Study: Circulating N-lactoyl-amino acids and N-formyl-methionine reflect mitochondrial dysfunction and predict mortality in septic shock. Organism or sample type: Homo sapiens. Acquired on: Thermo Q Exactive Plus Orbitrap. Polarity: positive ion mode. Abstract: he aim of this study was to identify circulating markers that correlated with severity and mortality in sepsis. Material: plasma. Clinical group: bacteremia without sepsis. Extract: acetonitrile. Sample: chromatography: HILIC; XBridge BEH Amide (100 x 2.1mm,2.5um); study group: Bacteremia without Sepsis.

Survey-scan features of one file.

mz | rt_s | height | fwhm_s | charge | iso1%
937.503 | 373 | 2.3e5 | 7 | - | -
93.667 | 373 | 2.3e5 | 5 | - | -
123.003 | 373 | 2.1e5 | 23 | - | -
600.018 | 373 | 1.8e5 | 6 | - | -
108.249 | 373 | 1.8e5 | 8 | - | -
317.924 | 373 | 1.8e5 | 15 | - | -
457.467 | 373 | 1.8e5 | 8 | - | -
80.769 | 373 | 1.4e5 | 7 | - | -
190.003 | 373 | 1.0e5 | 11 | - | -
609.493 | 374 | 1.3e6 | 6 | - | -
972.944 | 374 | 1.2e6 | 8 | - | -
837.959 | 374 | 1.2e6 | 8 | 1 | 31
825.978 | 374 | 1.2e6 | 8 | 1 | 25
521.928 | 374 | 1.2e6 | 18 | - | -
580.471 | 374 | 1.2e6 | 10 | 2 | 53
662.474 | 374 | 1.2e6 | 6 | - | -
878.961 | 374 | 1.2e6 | 7 | - | -
849.940 | 374 | 1.1e6 | 8 | - | -
650.494 | 374 | 9.8e5 | 8 | 2 | 42
832.899 | 374 | 9.7e5 | 16 | - | -
660.963 | 374 | 9.4e5 | 10 | - | -
703.475 | 374 | 9.4e5 | 8 | - | -
674.455 | 374 | 9.1e5 | 6 | - | -
813.998 | 374 | 9.1e5 | 8 | 2 | 56
704.953 | 374 | 8.9e5 | 22 | - | -
744.477 | 374 | 8.6e5 | 7 | - | -
919.963 | 374 | 8.5e5 | 8 | 1 | 35
960.963 | 374 | 8.2e5 | 8 | - | -
715.456 | 374 | 7.9e5 | 8 | 2 | 65
896.003 | 374 | 7.8e5 | 6 | - | -
633.453 | 374 | 7.6e5 | 9 | - | -
270.977 | 374 | 7.2e5 | 36 | - | -
779.917 | 374 | 7.0e5 | 13 | - | -
738.916 | 374 | 6.7e5 | 21 | - | -
931.942 | 374 | 6.2e5 | 8 | 2 | 90
820.919 | 374 | 6.1e5 | 11 | - | -
802.018 | 374 | 6.1e5 | 13 | 2 | 51
861.920 | 374 | 6.1e5 | 10 | - | -
656.913 | 374 | 6.0e5 | 18 | - | -
867.481 | 374 | 5.7e5 | 7 | - | -
104.956 | 374 | 5.6e5 | 10 | - | -
809.440 | 374 | 5.5e5 | 8 | 2 | 116
602.922 | 374 | 5.5e5 | 21 | - | -
773.498 | 374 | 5.4e5 | 8 | 2 | 53
574.910 | 374 | 5.4e5 | 18 | - | -
78.107 | 374 | 5.3e5 | 8 | - | -
937.003 | 374 | 5.0e5 | 6 | - | -
268.851 | 374 | 5.0e5 | 9 | - | -
638.011 | 374 | 4.8e5 | 7 | - | -
515.047 | 374 | 4.7e5 | 8 | - | -
797.459 | 374 | 4.3e5 | 10 | 2 | 70
727.437 | 374 | 4.2e5 | 11 | 2 | 126
84.556 | 374 | 3.9e5 | 8 | - | -
950.959 | 374 | 3.9e5 | 8 | - | -
469.447 | 374 | 3.8e5 | 13 | - | -
989.984 | 374 | 3.8e5 | 7 | - | -
684.924 | 374 | 3.7e5 | 15 | - | -
884.019 | 374 | 3.6e5 | 7 | - | -
973.445 | 374 | 3.5e5 | 9 | - | -
664.996 | 374 | 3.1e5 | 11 | - | -
542.927 | 374 | 3.0e5 | 18 | - | -
978.004 | 374 | 2.8e5 | 7 | - | -
186.910 | 374 | 2.7e5 | 10 | - | -
486.488 | 374 | 2.7e5 | 7 | - | -
780.418 | 374 | 2.5e5 | 17 | - | -
944.424 | 374 | 2.5e5 | 8 | - | -
554.942 | 374 | 2.4e5 | 7 | - | -
903.424 | 374 | 2.1e5 | 15 | - | -
87.749 | 374 | 2.1e5 | 11 | - | -
360.946 | 374 | 2.1e5 | 20 | - | -
518.014 | 374 | 1.9e5 | 6 | - | -
128.905 | 374 | 1.9e5 | 14 | - | -
71.657 | 374 | 1.7e5 | 5 | - | -
974.923 | 374 | 1.7e5 | 9 | - | -
252.953 | 374 | 1.6e5 | 7 | - | -
730.892 | 374 | 1.1e5 | 11 | - | -
468.946 | 375 | 1.4e6 | 20 | - | -
697.914 | 375 | 7.5e5 | 21 | - | -
492.907 | 375 | 6.6e5 | 16 | - | -
686.435 | 375 | 4.0e5 | 11 | - | -
961.465 | 375 | 3.3e5 | 8 | - | -
896.502 | 375 | 2.2e5 | 5 | - | -
698.416 | 375 | 2.1e5 | 21 | - | -
657.414 | 375 | 2.0e5 | 16 | - | -
706.933 | 375 | 1.8e5 | 21 | - | -
747.000 | 375 | 1.4e5 | 6 | - | -
915.903 | 375 | 1.3e5 | 14 | - | -
438.916 | 377 | 7.8e5 | 20 | - | -
105.005 | 377 | 4.4e5 | 14 | - | -
294.938 | 377 | 3.9e5 | 23 | - | -
481.930 | 377 | 3.4e5 | 22 | - | -
709.894 | 377 | 3.1e5 | 18 | - | -
766.928 | 377 | 1.6e5 | 17 | - | -
225.034 | 378 | 1.3e6 | 5 | - | -
274.910 | 378 | 1.1e6 | 6 | - | -
265.112 | 378 | 1.0e6 | 6 | 1 | 10
130.958 | 378 | 8.7e5 | 37 | - | -
585.011 | 378 | 5.5e5 | 3 | - | -
318.900 | 378 | 5.0e5 | 7 | - | -
460.924 | 378 | 4.4e5 | 9 | - | -
422.885 | 378 | 4.4e5 | 5 | - | -
356.913 | 378 | 4.1e5 | 21 | - | -
814.995 | 378 | 3.5e5 | 7 | - | -
340.882 | 378 | 3.5e5 | 6 | - | -
400.903 | 378 | 2.5e5 | 18 | - | -
78.956 | 378 | 1.7e5 | 13 | - | -
219.026 | 378 | 1.4e5 | 5 | - | -
156.948 | 378 | 1.2e5 | 5 | - | -
146.926 | 378 | 1.1e5 | 7 | - | -
192.074 | 379 | 1.2e6 | 6 | - | -
486.977 | 379 | 1.1e6 | 5 | 1 | 29
443.013 | 379 | 9.8e5 | 5 | 1 | 19
244.079 | 379 | 9.8e5 | 5 | - | -
503.008 | 379 | 9.5e5 | 5 | - | -
441.034 | 379 | 8.1e5 | 5 | - | -
281.106 | 379 | 7.8e5 | 6 | - | -
140.068 | 379 | 6.2e5 | 6 | - | -
568.980 | 379 | 4.7e5 | 3 | - | -
539.094 | 379 | 3.9e5 | 5 | - | -
561.076 | 379 | 2.8e5 | 3 | - | -
592.941 | 379 | 2.8e5 | 3 | - | -
570.958 | 379 | 2.7e5 | 3 | - | -
546.998 | 379 | 2.7e5 | 3 | - | -
144.048 | 379 | 2.6e5 | 5 | - | -
526.969 | 379 | 2.2e5 | 6 | - | -
383.076 | 379 | 2.0e5 | 7 | - | -
296.918 | 379 | 2.0e5 | 6 | - | -
205.068 | 379 | 1.2e5 | 7 | - | -
145.049 | 379 | 1.2e5 | 8 | - | -
247.004 | 379 | 1.0e5 | 5 | - | -
651.108 | 380 | 9.8e5 | 5 | 1 | 50
673.091 | 380 | 8.5e5 | 5 | 1 | 49
629.126 | 380 | 8.1e5 | 5 | 1 | 45
264.119 | 380 | 7.1e5 | 7 | - | -
695.072 | 380 | 6.8e5 | 5 | - | -
717.054 | 380 | 5.7e5 | 5 | - | -
739.036 | 380 | 4.0e5 | 5 | - | -
155.043 | 380 | 3.4e5 | 5 | - | -
343.123 | 380 | 2.3e5 | 4 | - | -
375.005 | 380 | 2.2e5 | 5 | - | -
261.144 | 380 | 1.1e5 | 5 | - | -
367.991 | 380 | 9.1e4 | 5 | - | -
364.121 | 380 | 8.8e4 | 6 | - | -
78.765 | 380 | 7.9e4 | 5 | - | -
293.098 | 381 | 1.1e6 | 8 | 1 | 11
217.155 | 381 | 6.1e5 | 7 | - | -
376.142 | 381 | 2.6e5 | 12 | - | -
165.051 | 381 | 2.4e5 | 10 | - | -
159.113 | 381 | 2.3e5 | 7 | - | -
163.060 | 381 | 1.9e5 | 5 | - | -
353.023 | 381 | 1.8e5 | 6 | - | -
227.064 | 381 | 1.6e5 | 6 | - | -
214.059 | 381 | 1.5e5 | 10 | - | -
260.074 | 381 | 1.5e5 | 5 | - | -
278.124 | 381 | 1.2e5 | 5 | - | -
585.199 | 381 | 1.0e5 | 6 | - | -
85.028 | 381 | 1.0e5 | 21 | - | -
186.124 | 381 | 7.9e4 | 5 | - | -
97.028 | 381 | 7.3e4 | 21 | - | -
227.139 | 382 | 4.5e5 | 8 | 1 | 14
274.140 | 382 | 2.2e5 | 6 | - | -
260.124 | 382 | 2.1e5 | 6 | - | -
288.119 | 382 | 1.4e5 | 13 | - | -
249.119 | 382 | 1.2e5 | 8 | - | -
228.095 | 382 | 1.0e5 | 5 | - | -
273.155 | 382 | 8.1e4 | 5 | - | -
126.103 | 382 | 7.9e4 | 12 | - | -
264.090 | 384 | 3.1e5 | 11 | 1 | 12
359.124 | 384 | 1.4e5 | 12 | - | -
70.065 | 384 | 1.2e5 | 11 | - | -
255.145 | 384 | 1.1e5 | 7 | - | -
268.090 | 384 | 1.1e5 | 11 | - | -
171.090 | 384 | 1.1e5 | 12 | - | -
202.090 | 384 | 9.8e4 | 7 | - | -
593.216 | 384 | 8.8e4 | 5 | - | -
527.158 | 384 | 7.6e4 | 9 | - | -
367.121 | 384 | 7.3e4 | 10 | - | -
263.124 | 385 | 9.1e5 | 7 | 1 | 11
205.082 | 385 | 4.7e5 | 7 | - | -
76.076 | 385 | 3.8e5 | 22 | - | -
246.079 | 385 | 2.0e5 | 12 | - | -
229.154 | 385 | 1.6e5 | 22 | - | -
157.074 | 385 | 1.5e5 | 14 | - | -
190.118 | 385 | 1.1e5 | 6 | - | -
185.032 | 385 | 1.0e5 | 10 | - | -
624.182 | 386 | 5.0e5 | 10 | 1 | 31
257.074 | 386 | 4.5e5 | 11 | 1 | 9
580.192 | 386 | 2.4e5 | 10 | - | -
286.151 | 386 | 2.3e5 | 6 | - | -
290.600 | 386 | 1.9e5 | 11 | 2 | 27
279.056 | 386 | 1.6e5 | 7 | - | -
246.108 | 386 | 1.5e5 | 11 | - | -
95.060 | 386 | 1.4e5 | 13 | - | -
257.062 | 386 | 1.2e5 | 9 | - | -
232.129 | 386 | 1.2e5 | 7 | - | -
215.114 | 386 | 1.0e5 | 7 | - | -
301.038 | 386 | 9.9e4 | 6 | - | -
275.100 | 386 | 9.5e4 | 5 | - | -
392.116 | 386 | 9.4e4 | 9 | - | -
266.123 | 386 | 8.7e4 | 11 | - | -
646.164 | 386 | 7.4e4 | 6 | - | -
191.066 | 387 | 7.3e5 | 10 | 1 | 7
213.048 | 387 | 2.1e5 | 9 | - | -
349.110 | 387 | 1.1e5 | 5 | - | -
250.892 | 387 | 1.0e5 | 7 | - | -
156.071 | 387 | 8.5e4 | 5 | - | -
235.030 | 387 | 7.7e4 | 5 | - | -
393.119 | 389 | 6.9e5 | 9 | - | -
481.152 | 389 | 3.9e5 | 10 | - | -
111.055 | 389 | 2.5e5 | 25 | - | -
337.153 | 389 | 1.1e5 | 10 | - | -
281.122 | 389 | 8.9e4 | 6 | - | -
425.126 | 390 | 8.2e5 | 5 | - | -
145.097 | 390 | 2.5e5 | 6 | - | -
259.140 | 390 | 1.5e5 | 9 | - | -
108.056 | 390 | 1.0e5 | 19 | - | -
299.135 | 390 | 9.0e4 | 10 | - | -
434.224 | 390 | 8.4e4 | 5 | - | -
162.112 | 391 | 1.3e6 | 23 | 1 | 8
176.103 | 391 | 1.2e6 | 11 | - | -
365.203 | 391 | 1.2e6 | 7 | 1 | 14
298.052 | 391 | 5.5e5 | 7 | 1 | 10
102.055 | 391 | 4.5e5 | 9 | - | -
371.223 | 391 | 3.7e5 | 7 | - | -
124.087 | 391 | 3.6e5 | 22 | - | -
144.102 | 391 | 3.6e5 | 22 | - | -
306.851 | 391 | 3.4e5 | 8 | - | -
246.923 | 391 | 3.2e5 | 10 | - | -
346.020 | 391 | 3.1e5 | 7 | - | -
298.101 | 391 | 3.0e5 | 6 | - | -
204.913 | 391 | 2.6e5 | 10 | - | -
81.045 | 391 | 1.3e5 | 85 | - | -
245.113 | 391 | 1.1e5 | 7 | - | -
320.034 | 391 | 1.1e5 | 8 | - | -
138.055 | 391 | 8.9e4 | 18 | - | -
146.081 | 391 | 8.8e4 | 21 | - | -
100.039 | 391 | 8.1e4 | 22 | - | -
136.097 | 391 | 8.0e4 | 7 | - | -
388.854 | 391 | 7.7e4 | 7 | - | -
216.134 | 391 | 7.7e4 | 6 | - | -
84.044 | 392 | 1.3e6 | 19 | 1 | 4
191.102 | 392 | 1.3e6 | 13 | 1 | 8
372.190 | 392 | 1.1e6 | 10 | - | -
171.169 | 392 | 1.0e6 | 22 | - | -
183.965 | 392 | 4.3e5 | 7 | - | -
132.077 | 392 | 3.3e5 | 17 | - | -
404.819 | 392 | 2.8e5 | 7 | - | -
157.061 | 392 | 2.5e5 | 18 | - | -
171.076 | 392 | 2.5e5 | 18 | - | -
305.145 | 392 | 2.2e5 | 5 | - | -
99.055 | 392 | 2.2e5 | 106 | - | -
375.187 | 392 | 2.0e5 | 8 | - | -
217.082 | 392 | 1.9e5 | 6 | - | -
236.090 | 392 | 1.5e5 | 5 | - | -
106.050 | 392 | 1.5e5 | 11 | - | -
286.103 | 392 | 1.5e5 | 7 | - | -
371.187 | 392 | 1.5e5 | 10 | - | -
420.171 | 392 | 1.4e5 | 7 | - | -
332.145 | 392 | 1.3e5 | 10 | - | -
364.171 | 392 | 1.2e5 | 5 | - | -
213.087 | 392 | 1.1e5 | 6 | - | -
384.832 | 392 | 1.1e5 | 5 | - | -
497.094 | 392 | 1.1e5 | 5 | - | -
656.200 | 392 | 9.9e4 | 6 | - | -
144.982 | 392 | 9.7e4 | 11 | - | -
141.066 | 392 | 9.5e4 | 19 | - | -
166.916 | 392 | 9.2e4 | 8 | - | -
153.158 | 392 | 8.3e4 | 21 | - | -
329.156 | 392 | 7.7e4 | 8 | - | -
152.071 | 392 | 7.7e4 | 19 | - | -
382.837 | 393 | 8.6e5 | 7 | - | -
137.983 | 393 | 4.5e5 | 5 | - | -
309.129 | 393 | 3.3e5 | 7 | 1 | 16
502.786 | 393 | 2.9e5 | 6 | - | -
278.862 | 393 | 2.8e5 | 6 | - | -
435.016 | 393 | 2.6e5 | 7 | 1 | 22
317.056 | 393 | 2.6e5 | 18 | 1 | 12
247.092 | 393 | 2.6e5 | 5 | - | -
274.092 | 393 | 2.4e5 | 6 | - | -
257.932 | 393 | 2.4e5 | 5 | - | -
264.884 | 393 | 2.4e5 | 6 | - | -
204.123 | 393 | 2.3e5 | 21 | - | -
135.096 | 393 | 2.2e5 | 17 | - | -
240.906 | 393 | 2.2e5 | 5 | - | -
363.223 | 393 | 2.1e5 | 7 | - | -
125.071 | 393 | 1.9e5 | 19 | - | -
144.934 | 393 | 1.9e5 | 7 | - | -
205.118 | 393 | 1.9e5 | 17 | - | -
292.114 | 393 | 1.8e5 | 5 | - | -
158.912 | 393 | 1.8e5 | 7 | - | -
456.998 | 393 | 1.7e5 | 7 | - | -
133.028 | 393 | 1.7e5 | 5 | - | -
292.102 | 393 | 1.7e5 | 6 | - | -
313.143 | 393 | 1.6e5 | 23 | - | -
622.735 | 393 | 1.6e5 | 5 | - | -
398.811 | 393 | 1.3e5 | 6 | - | -
413.034 | 393 | 1.3e5 | 7 | - | -
285.119 | 393 | 1.3e5 | 10 | - | -
238.092 | 393 | 1.2e5 | 7 | - | -
137.071 | 393 | 1.1e5 | 19 | - | -
96.044 | 393 | 1.1e5 | 18 | - | -
72.081 | 393 | 1.1e5 | 22 | - | -
742.684 | 393 | 1.0e5 | 5 | - | -
377.881 | 393 | 9.8e4 | 5 | - | -
497.830 | 393 | 9.2e4 | 5 | - | -
174.087 | 393 | 9.1e4 | 13 | - | -
192.050 | 393 | 9.1e4 | 7 | - | -
315.149 | 393 | 9.1e4 | 8 | - | -
454.155 | 393 | 9.0e4 | 6 | - | -
169.061 | 393 | 8.4e4 | 8 | - | -
300.844 | 393 | 8.2e4 | 7 | - | -
617.780 | 393 | 8.1e4 | 5 | - | -
337.142 | 393 | 8.0e4 | 10 | - | -
518.760 | 393 | 8.0e4 | 5 | - | -
644.717 | 393 | 7.9e4 | 5 | - | -
284.870 | 395 | 5.7e5 | 8 | - | -
88.076 | 395 | 5.6e5 | 23 | - | -
70.065 | 395 | 4.1e5 | 7 | - | -
147.113 | 395 | 3.7e5 | 23 | 1 | 9
231.097 | 395 | 2.8e5 | 7 | - | -
230.115 | 395 | 2.4e5 | 7 | - | -
133.061 | 395 | 2.1e5 | 19 | - | -
120.065 | 395 | 1.9e5 | 25 | - | -
149.056 | 395 | 1.7e5 | 11 | - | -
90.055 | 395 | 1.2e5 | 86 | - | -
391.284 | 395 | 1.1e5 | 17 | - | -
148.060 | 395 | 7.4e4 | 17 | - | -
214.032 | 395 | 7.3e4 | 11 | - | -
407.213 | 396 | 4.5e5 | 6 | - | -
180.894 | 396 | 2.0e5 | 8 | - | -
426.801 | 396 | 1.1e5 | 7 | - | -
286.916 | 396 | 9.2e4 | 5 | - | -
122.081 | 397 | 5.0e5 | 18 | - | -
178.059 | 397 | 4.8e5 | 5 | - | -
180.087 | 397 | 2.3e5 | 16 | - | -
144.927 | 397 | 2.2e5 | 4 | - | -
221.077 | 397 | 2.0e5 | 6 | - | -
93.065 | 397 | 1.6e5 | 22 | - | -
241.129 | 398 | 1.2e6 | 5 | - | -
162.076 | 398 | 9.5e5 | 6 | - | -
318.129 | 398 | 5.2e5 | 11 | - | -
255.145 | 398 | 3.4e5 | 5 | - | -
302.134 | 398 | 3.4e5 | 6 | - | -
233.113 | 398 | 3.3e5 | 5 | - | -
175.090 | 398 | 2.3e5 | 18 | - | -
261.108 | 398 | 2.2e5 | 8 | - | -
262.103 | 398 | 2.1e5 | 16 | - | -
365.173 | 398 | 2.0e5 | 7 | - | -
204.110 | 398 | 1.9e5 | 5 | - | -
144.066 | 398 | 1.4e5 | 11 | - | -
324.149 | 398 | 1.3e5 | 11 | - | -
182.081 | 398 | 1.0e5 | 18 | - | -
337.061 | 399 | 1.3e6 | 5 | - | -
159.076 | 399 | 9.8e5 | 6 | - | -
351.158 | 399 | 6.5e5 | 5 | - | -
143.081 | 399 | 6.2e5 | 8 | - | -
127.050 | 399 | 1.8e5 | 23 | - | -
116.107 | 399 | 9.6e4 | 19 | - | -
132.102 | 399 | 8.7e4 | 22 | - | -
120.081 | 399 | 8.3e4 | 21 | - | -
129.066 | 401 | 1.4e6 | 18 | - | -
349.017 | 401 | 2.9e5 | 21 | - | -
78.768 | 401 | 2.7e5 | 13 | - | -
203.102 | 401 | 1.3e5 | 3 | - | -
346.009 | 402 | 1.3e6 | 19 | - | -
351.150 | 402 | 1.2e6 | 6 | - | -
915.226 | 402 | 9.1e5 | 6 | 1 | 45
88.039 | 402 | 8.5e5 | 5 | - | -
429.012 | 402 | 3.8e5 | 9 | - | -
74.060 | 402 | 2.8e5 | 81 | - | -
134.045 | 402 | 2.7e5 | 20 | - | -
85.076 | 402 | 2.3e5 | 10 | - | -
238.038 | 402 | 1.7e5 | 8 | - | -
124.038 | 402 | 1.3e5 | 25 | - | -
186.539 | 403 | 1.4e6 | 6 | - | -
114.055 | 403 | 1.3e6 | 7 | - | -
371.075 | 403 | 1.0e6 | 6 | - | -
645.117 | 403 | 1.0e6 | 10 | 1 | 28
86.060 | 403 | 9.5e5 | 7 | - | -
73.452 | 403 | 9.3e5 | 5 | - | -
991.118 | 403 | 9.1e5 | 6 | 1 | 27
73.273 | 403 | 8.9e5 | 7 | - | -
287.055 | 403 | 8.9e5 | 6 | - | -
349.054 | 403 | 8.4e5 | 6 | - | -
665.074 | 403 | 7.1e5 | 6 | - | -
166.026 | 403 | 6.0e5 | 5 | - | -
339.035 | 403 | 5.1e5 | 5 | - | -
627.127 | 403 | 5.0e5 | 5 | - | -
826.099 | 403 | 4.2e5 | 5 | - | -
77.800 | 403 | 3.8e5 | 6 | - | -
146.044 | 403 | 3.7e5 | 7 | - | -
82.759 | 403 | 3.5e5 | 6 | - | -
676.046 | 403 | 3.0e5 | 5 | - | -
310.070 | 403 | 2.5e5 | 6 | - | -
73.524 | 403 | 2.4e5 | 7 | - | -
77.799 | 403 | 1.9e5 | 6 | - | -
217.082 | 403 | 1.9e5 | 13 | - | -
515.036 | 403 | 1.8e5 | 5 | - | -
73.399 | 403 | 1.8e5 | 7 | - | -
176.055 | 403 | 1.6e5 | 10 | - | -
